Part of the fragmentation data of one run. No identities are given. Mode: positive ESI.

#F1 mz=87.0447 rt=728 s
strong (>30%): 87.045 69.071
medium (5-30%): 59.050 56.966 55.055

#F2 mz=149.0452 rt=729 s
strong (>30%): 149.045 121.029 91.058 75.027 73.047
medium (5-30%): 93.037

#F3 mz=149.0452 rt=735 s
strong (>30%): 149.045 121.029 93.037 91.058 75.027 73.047
medium (5-30%): 135.819 133.014

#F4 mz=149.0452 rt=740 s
strong (>30%): 149.045 121.038 121.029 93.037 91.058 75.027 73.047 65.039
medium (5-30%): 121.065

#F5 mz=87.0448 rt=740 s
strong (>30%): 87.045 69.071
medium (5-30%): 59.050 56.966 55.055
weak (<5%): 84.016 53.003 51.047 50.916

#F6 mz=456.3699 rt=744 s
strong (>30%): 197.066 171.014
medium (5-30%): 393.768 227.772 155.020 153.004 142.927

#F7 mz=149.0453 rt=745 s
strong (>30%): 149.045 121.029 93.037 91.058 73.047
medium (5-30%): 93.070

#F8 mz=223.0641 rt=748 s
strong (>30%): 223.063 219.128
medium (5-30%): 91.058 89.924

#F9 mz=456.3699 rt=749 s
strong (>30%): 197.066 171.014
medium (5-30%): 155.020 153.004
weak (<5%): 265.712 261.909 236.734 207.979 179.055 115.071

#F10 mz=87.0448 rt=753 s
strong (>30%): 87.045 69.071
medium (5-30%): 59.050 56.966
weak (<5%): 55.055

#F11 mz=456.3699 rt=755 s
strong (>30%): 197.067 171.015
medium (5-30%): 181.072 155.019 153.004
weak (<5%): 227.781

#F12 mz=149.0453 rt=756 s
strong (>30%): 149.045 121.029 93.037 91.058 73.048
medium (5-30%): 93.071 75.027 65.039 53.982

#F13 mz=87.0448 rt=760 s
strong (>30%): 87.045 69.071
medium (5-30%): 59.050 56.966 55.055
weak (<5%): 53.003

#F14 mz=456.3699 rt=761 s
strong (>30%): 197.066 171.014
medium (5-30%): 179.056 155.020 153.003
weak (<5%): 227.286 56.939 51.928

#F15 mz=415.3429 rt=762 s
strong (>30%): 171.014
medium (5-30%): 197.066 155.019 153.004
weak (<5%): 194.030 179.056 137.009

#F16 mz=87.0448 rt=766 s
strong (>30%): 87.045 69.071
medium (5-30%): 84.015 59.050 56.966
weak (<5%): 55.055 53.003 51.054

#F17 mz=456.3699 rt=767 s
strong (>30%): 197.067 171.014
medium (5-30%): 433.352 227.774 155.019 153.003
weak (<5%): 186.888 86.065 73.012

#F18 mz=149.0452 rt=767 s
strong (>30%): 149.045 121.029 93.037 91.058 73.048
medium (5-30%): 121.038 75.027

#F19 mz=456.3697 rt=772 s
strong (>30%): 171.014
medium (5-30%): 197.066 155.019 153.004
weak (<5%): 433.353 382.331 226.822 194.031 185.029 154.943

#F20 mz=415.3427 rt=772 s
strong (>30%): 171.014
medium (5-30%): 197.066 155.019 153.004
weak (<5%): 194.030 181.071

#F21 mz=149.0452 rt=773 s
strong (>30%): 149.045 121.028 93.037 91.058 75.027 73.048
medium (5-30%): 61.083

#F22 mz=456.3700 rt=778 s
strong (>30%): 171.014
medium (5-30%): 197.066 155.019 153.004
weak (<5%): 391.303 381.462 189.239 143.100 114.858 108.973

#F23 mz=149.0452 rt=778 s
strong (>30%): 149.045 121.029 93.037 91.058 75.027 73.047
medium (5-30%): 121.038 93.071 65.039

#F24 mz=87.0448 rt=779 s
strong (>30%): 87.045 69.071
medium (5-30%): 59.050 56.965 55.055
weak (<5%): 84.015 69.035

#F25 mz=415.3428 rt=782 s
strong (>30%): 171.014
medium (5-30%): 197.066 155.019 153.004
weak (<5%): 194.030 181.071 179.056

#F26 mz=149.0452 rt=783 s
strong (>30%): 149.045 121.029 93.037 91.058 73.048
medium (5-30%): 141.826 121.040 103.120 75.027

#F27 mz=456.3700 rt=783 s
strong (>30%): 171.014
medium (5-30%): 197.067 155.020 153.004
weak (<5%): 323.809 227.768 181.070

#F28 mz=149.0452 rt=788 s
strong (>30%): 149.045 121.029 93.037 91.058 75.027 73.047
medium (5-30%): 94.094 65.039

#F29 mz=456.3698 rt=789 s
strong (>30%): 218.074 171.014
medium (5-30%): 303.329 197.067 155.019 153.003
weak (<5%): 433.353

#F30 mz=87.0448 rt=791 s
strong (>30%): 87.045 69.071
medium (5-30%): 59.050 56.966 55.055 53.003

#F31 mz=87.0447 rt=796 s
strong (>30%): 87.045 69.071
medium (5-30%): 59.050 56.966 55.055
weak (<5%): 83.964 53.003

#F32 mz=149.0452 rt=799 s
strong (>30%): 149.045 121.029 93.037 91.058 73.048 65.039
medium (5-30%): 121.039

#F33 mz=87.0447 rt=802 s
strong (>30%): 87.045 69.071
medium (5-30%): 59.050 56.966 55.055

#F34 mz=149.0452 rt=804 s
strong (>30%): 149.045 121.029 93.037 91.058 75.027 73.048
medium (5-30%): 131.158 64.053

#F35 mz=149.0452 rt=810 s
strong (>30%): 149.045 121.029 93.037 91.058 75.027 73.048
medium (5-30%): 65.040

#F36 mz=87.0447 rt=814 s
strong (>30%): 87.045 69.071
medium (5-30%): 59.050 56.966 55.055
weak (<5%): 53.003

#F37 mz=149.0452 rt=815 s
strong (>30%): 149.045 121.029 93.037 91.058 75.027 73.047
medium (5-30%): 121.039 65.040

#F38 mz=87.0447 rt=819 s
strong (>30%): 87.045 69.071
medium (5-30%): 59.050 56.966 55.055 53.003
weak (<5%): 84.016 54.014

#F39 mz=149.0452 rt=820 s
strong (>30%): 149.045 121.029 91.058 73.047
medium (5-30%): 138.084 105.034 93.037 75.027

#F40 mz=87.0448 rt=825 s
strong (>30%): 87.045 69.071
medium (5-30%): 59.050 56.965
weak (<5%): 55.055

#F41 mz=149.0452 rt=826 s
strong (>30%): 149.045 121.029 93.037 91.058 73.048
medium (5-30%): 121.039 103.973 102.083 65.039

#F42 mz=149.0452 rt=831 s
strong (>30%): 149.045 121.039 121.029 93.037 91.058 75.027 73.047

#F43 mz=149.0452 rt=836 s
strong (>30%): 149.045 121.029 93.037 91.058 75.026 73.047
medium (5-30%): 121.039 95.926 65.039

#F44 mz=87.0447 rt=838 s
strong (>30%): 87.045 69.071
medium (5-30%): 59.050 56.965 55.055
weak (<5%): 75.994

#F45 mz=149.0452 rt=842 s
strong (>30%): 149.045 121.028 93.037 91.058 75.027 73.047
medium (5-30%): 65.039 53.023

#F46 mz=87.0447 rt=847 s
strong (>30%): 87.045 69.071
medium (5-30%): 59.050 56.966 55.055
weak (<5%): 69.034

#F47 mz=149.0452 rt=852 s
strong (>30%): 149.045 121.029 93.037 91.058 75.027 73.048

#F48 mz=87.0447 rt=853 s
strong (>30%): 87.045 69.071
medium (5-30%): 59.050 58.074 56.966 55.055

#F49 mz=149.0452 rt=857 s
strong (>30%): 149.045 121.029 93.037 91.058 73.048

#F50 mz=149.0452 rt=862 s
strong (>30%): 149.045 121.029 93.037 91.058 73.048
medium (5-30%): 129.871 129.049 121.038 75.027

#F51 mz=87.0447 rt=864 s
strong (>30%): 87.045 69.071
medium (5-30%): 59.050 56.965 55.055 53.003
weak (<5%): 84.016 54.070

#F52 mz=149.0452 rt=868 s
strong (>30%): 149.045 121.029 93.037 91.058 75.027 73.047
medium (5-30%): 121.039 91.063 65.039 64.938

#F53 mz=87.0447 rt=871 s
strong (>30%): 87.045 69.071
medium (5-30%): 59.050 56.966 53.003
weak (<5%): 72.085 69.954 55.055

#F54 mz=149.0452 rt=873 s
strong (>30%): 149.045 121.029 93.037 91.058 73.048
medium (5-30%): 121.039 77.007 75.027 60.922

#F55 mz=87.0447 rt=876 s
strong (>30%): 87.045 69.071
medium (5-30%): 59.050 56.965 55.055
weak (<5%): 58.074 53.003

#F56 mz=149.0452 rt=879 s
strong (>30%): 149.045 121.029 93.037 91.058 73.048 65.040

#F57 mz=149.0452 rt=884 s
strong (>30%): 149.045 121.029 93.037 91.058 75.027 73.048
medium (5-30%): 124.994 71.010 65.039 51.082

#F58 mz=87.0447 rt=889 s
strong (>30%): 87.045 69.071
medium (5-30%): 84.016 59.050 56.966
weak (<5%): 69.034

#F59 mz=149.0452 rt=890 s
strong (>30%): 149.045 121.029 93.037 91.058 73.048
medium (5-30%): 121.039 75.027 68.941 58.891

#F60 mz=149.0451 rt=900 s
strong (>30%): 149.045 121.029 93.038 91.058 73.047
medium (5-30%): 115.904 75.026 73.077 65.039

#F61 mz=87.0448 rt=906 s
strong (>30%): 87.045 69.071
medium (5-30%): 59.050 56.965 55.055
weak (<5%): 79.970 77.883

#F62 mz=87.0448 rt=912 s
strong (>30%): 87.045 69.071
medium (5-30%): 59.050 56.965 55.055

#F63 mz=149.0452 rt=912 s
strong (>30%): 149.045 121.029 93.037 91.058 73.047
medium (5-30%): 75.027

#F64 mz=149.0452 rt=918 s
strong (>30%): 149.045 121.040 121.029 93.037 91.058 75.027 73.047
medium (5-30%): 123.833 93.071 77.080

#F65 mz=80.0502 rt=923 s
strong (>30%): 80.050 53.003
medium (5-30%): 76.934 59.931 53.998

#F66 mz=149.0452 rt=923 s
strong (>30%): 149.045 121.028 93.037 91.058 75.027 73.047 65.039
medium (5-30%): 121.039 87.894 86.914

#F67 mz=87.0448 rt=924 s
strong (>30%): 87.045 69.071
medium (5-30%): 85.007 84.015 59.050 56.966 55.055 53.003

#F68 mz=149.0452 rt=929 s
strong (>30%): 149.046 121.028 93.037 91.058 73.048
medium (5-30%): 75.027 69.046

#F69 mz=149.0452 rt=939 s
strong (>30%): 149.045 121.029 93.038 91.058 73.048
medium (5-30%): 126.046 107.907 87.024 50.033

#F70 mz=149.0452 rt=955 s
strong (>30%): 149.045 121.028 93.037 91.058 75.027 73.047
medium (5-30%): 66.915

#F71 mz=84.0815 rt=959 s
strong (>30%): 84.081 57.054 56.050 53.003

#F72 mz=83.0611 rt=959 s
strong (>30%): 83.061 56.050
medium (5-30%): 55.055
weak (<5%): 66.035

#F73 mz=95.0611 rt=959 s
strong (>30%): 95.061
medium (5-30%): 68.050 67.055 54.035
weak (<5%): 78.042 76.889 68.054 55.055

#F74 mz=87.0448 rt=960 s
strong (>30%): 87.045 70.066 69.071
medium (5-30%): 59.061 59.050 55.055 53.003
weak (<5%): 69.034 53.039

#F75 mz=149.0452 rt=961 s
strong (>30%): 149.045 121.029 91.058 67.030
medium (5-30%): 121.066 121.038 93.055 93.037 75.027 73.047

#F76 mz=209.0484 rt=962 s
strong (>30%): 209.049 200.001 125.083 60.942

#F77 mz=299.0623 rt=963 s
strong (>30%): 299.062 285.028
medium (5-30%): 283.031 268.997 219.977 219.950 134.030 91.058 73.048

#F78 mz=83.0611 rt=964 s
strong (>30%): 83.061 56.050
medium (5-30%): 55.055

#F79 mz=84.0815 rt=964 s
strong (>30%): 84.081 57.054 56.050 53.003
medium (5-30%): 81.961 56.058 55.055 53.998

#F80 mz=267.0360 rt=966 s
strong (>30%): 91.058 73.048
medium (5-30%): 265.022 229.003 227.772 114.882 57.913 55.051

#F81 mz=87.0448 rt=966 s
strong (>30%): 87.045 70.066 69.071
medium (5-30%): 59.061 59.050 55.055 53.003
weak (<5%): 69.034 67.055 53.039

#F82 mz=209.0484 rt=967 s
strong (>30%): 209.048 125.083
medium (5-30%): 111.910 79.953

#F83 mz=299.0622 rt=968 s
strong (>30%): 299.063 285.029 268.997
medium (5-30%): 283.029 222.795 222.772 115.911 91.058 73.047 64.929

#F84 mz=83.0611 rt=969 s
strong (>30%): 83.061 56.050
medium (5-30%): 55.055

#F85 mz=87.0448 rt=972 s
strong (>30%): 87.045 70.066 69.071
medium (5-30%): 59.061 59.050 55.055
weak (<5%): 67.055 58.066 53.039 53.003

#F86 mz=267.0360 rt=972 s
strong (>30%): 229.000 227.771 91.058 73.047
medium (5-30%): 237.877 232.264 96.070

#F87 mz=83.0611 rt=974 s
strong (>30%): 83.061 56.050
medium (5-30%): 55.055

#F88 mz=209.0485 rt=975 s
strong (>30%): 209.048 125.082
medium (5-30%): 160.203 54.921

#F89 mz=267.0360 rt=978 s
strong (>30%): 229.001 91.058 73.047
medium (5-30%): 252.982 208.877 85.867

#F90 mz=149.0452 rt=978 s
strong (>30%): 67.030
medium (5-30%): 149.045 121.029 93.055 93.037 91.058 75.027 73.047
weak (<5%): 131.032 121.065

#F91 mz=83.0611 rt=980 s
strong (>30%): 83.061 56.050
medium (5-30%): 55.055

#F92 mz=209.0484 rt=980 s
strong (>30%): 209.049 125.083
medium (5-30%): 167.093 104.125 75.038

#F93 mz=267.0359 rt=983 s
strong (>30%): 224.042 91.058 73.047
medium (5-30%): 267.033 265.023 252.983 229.002 168.801 53.069

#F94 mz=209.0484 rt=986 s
strong (>30%): 125.083
medium (5-30%): 209.049 167.092 99.101

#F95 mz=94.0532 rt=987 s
strong (>30%): 94.053 67.042 53.027 52.019
medium (5-30%): 54.035 53.039

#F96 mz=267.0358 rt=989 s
strong (>30%): 267.033 252.982 224.038 91.058 73.047
medium (5-30%): 229.753 229.001

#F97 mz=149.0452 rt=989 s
strong (>30%): 67.030
medium (5-30%): 149.045 121.029 93.055 93.037 91.058 75.027 73.048
weak (<5%): 121.065 65.039

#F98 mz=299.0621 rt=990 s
strong (>30%): 299.063 285.028 219.973
medium (5-30%): 268.997 227.041 219.947 73.048

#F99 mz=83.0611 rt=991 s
strong (>30%): 83.061 56.050
medium (5-30%): 55.055

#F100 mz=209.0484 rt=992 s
strong (>30%): 209.047 125.083
medium (5-30%): 113.089 82.968

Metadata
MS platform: Q Exactive HF
Sample: run type: blank
Data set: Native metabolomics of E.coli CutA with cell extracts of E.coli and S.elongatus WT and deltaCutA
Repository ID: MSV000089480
